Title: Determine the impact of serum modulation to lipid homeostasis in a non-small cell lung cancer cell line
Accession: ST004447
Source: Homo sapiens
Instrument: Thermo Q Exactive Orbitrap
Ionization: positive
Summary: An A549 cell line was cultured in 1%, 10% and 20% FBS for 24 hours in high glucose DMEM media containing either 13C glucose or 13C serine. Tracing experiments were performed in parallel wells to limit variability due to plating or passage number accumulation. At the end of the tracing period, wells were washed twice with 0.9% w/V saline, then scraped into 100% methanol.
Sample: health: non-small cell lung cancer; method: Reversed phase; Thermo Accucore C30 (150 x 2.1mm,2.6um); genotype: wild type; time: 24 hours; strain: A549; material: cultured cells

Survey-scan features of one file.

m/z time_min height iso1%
817.425 1.68 3.4e5 26
596.327 1.69 4.9e5 25
622.306 1.70 5.0e5 25
348.201 1.72 5.8e5 15
442.337 1.75 3.4e5 19
500.379 1.76 4.9e5 23
558.421 1.79 7.3e5 29
616.462 1.81 7.4e5 29
674.504 1.81 4.9e5 39
732.546 1.90 3.6e5 -
261.120 2.22 7.4e5 -
573.251 2.25 6.2e6 27
325.125 2.25 2.6e6 15
397.147 2.25 9.0e5 16
341.099 2.25 4.9e5 11
206.130 2.25 3.2e5 -
218.138 2.25 3.1e5 13
258.110 2.26 9.3e5 8
318.191 2.41 4.7e5 14
589.226 2.42 2.4e6 25
574.254 2.42 1.5e6 15
346.222 2.42 3.7e5 -
362.217 2.57 5.5e5 16
390.248 2.57 2.9e5 -
406.243 2.69 3.1e5 -
378.212 2.70 4.1e5 -
274.274 2.79 4.7e5 -
304.300 3.11 1.1e6 -
332.331 4.14 1.1e6 25
496.340 6.11 8.0e5 24
515.387 7.80 3.7e5 -
524.371 9.66 1.5e6 27
431.384 11.02 6.4e5 24
543.418 11.47 2.9e5 -
431.384 11.85 6.5e5 23
628.194 12.64 6.8e5 51
391.284 12.95 1.0e7 27
436.341 12.95 8.1e6 29
413.266 12.95 5.2e6 27
803.542 12.95 6.9e5 49
798.587 12.95 3.7e5 54
429.240 12.97 1.4e6 25
209.080 12.97 3.9e5 11
702.213 13.20 3.7e5 -
703.213 13.74 5.0e5 -
704.210 13.79 3.3e5 -
702.213 13.89 9.2e5 -
326.341 14.30 3.8e5 -
312.326 14.37 3.9e6 20
596.222 14.37 3.9e5 -
368.424 14.41 9.3e5 25
612.163 14.84 5.2e5 44
777.232 14.85 6.9e5 -
573.250 14.86 3.6e6 25
596.327 14.86 7.1e5 27
326.341 14.88 3.3e5 24
778.230 14.91 5.1e5 -
776.232 14.92 1.1e6 -
464.373 14.97 3.0e5 -
884.543 15.08 3.8e5 63
339.344 15.14 2.1e6 11
383.399 15.14 1.5e6 -
355.368 15.14 3.8e5 -
419.315 15.15 4.3e5 -
338.341 15.27 8.7e6 -
360.323 15.27 1.3e6 -
384.402 15.27 3.5e5 11
340.356 15.38 5.9e5 24
670.241 15.48 5.5e5 -
686.182 15.73 6.7e5 51
850.251 15.75 1.4e6 73
680.521 16.00 6.6e5 38
348.201 16.12 5.5e5 -
706.537 16.15 6.2e5 39
429.372 16.18 7.0e5 26
675.543 16.27 1.3e6 33
678.506 16.34 4.2e5 39
744.260 16.41 4.4e5 55
701.559 16.47 2.4e6 33
924.270 16.47 1.7e6 82
710.615 16.48 1.1e6 35
717.565 16.51 2.9e5 -
715.558 16.52 3.9e5 -
713.551 16.54 3.7e5 -
707.532 16.56 6.9e5 46
761.200 16.56 3.8e5 -
760.200 16.59 6.3e5 -
532.410 16.59 3.2e5 17
762.198 16.59 3.1e5 46
553.390 16.60 3.6e5 32
531.407 16.62 1.1e6 -
366.372 16.64 6.0e5 -
704.522 16.66 7.9e5 42
855.652 16.76 3.4e5 45
340.357 16.76 3.3e5 -
733.547 16.79 1.4e6 35
730.537 16.80 1.0e6 34
689.558 16.87 1.1e6 37
503.107 16.93 3.9e5 32
692.521 16.93 3.3e5 38
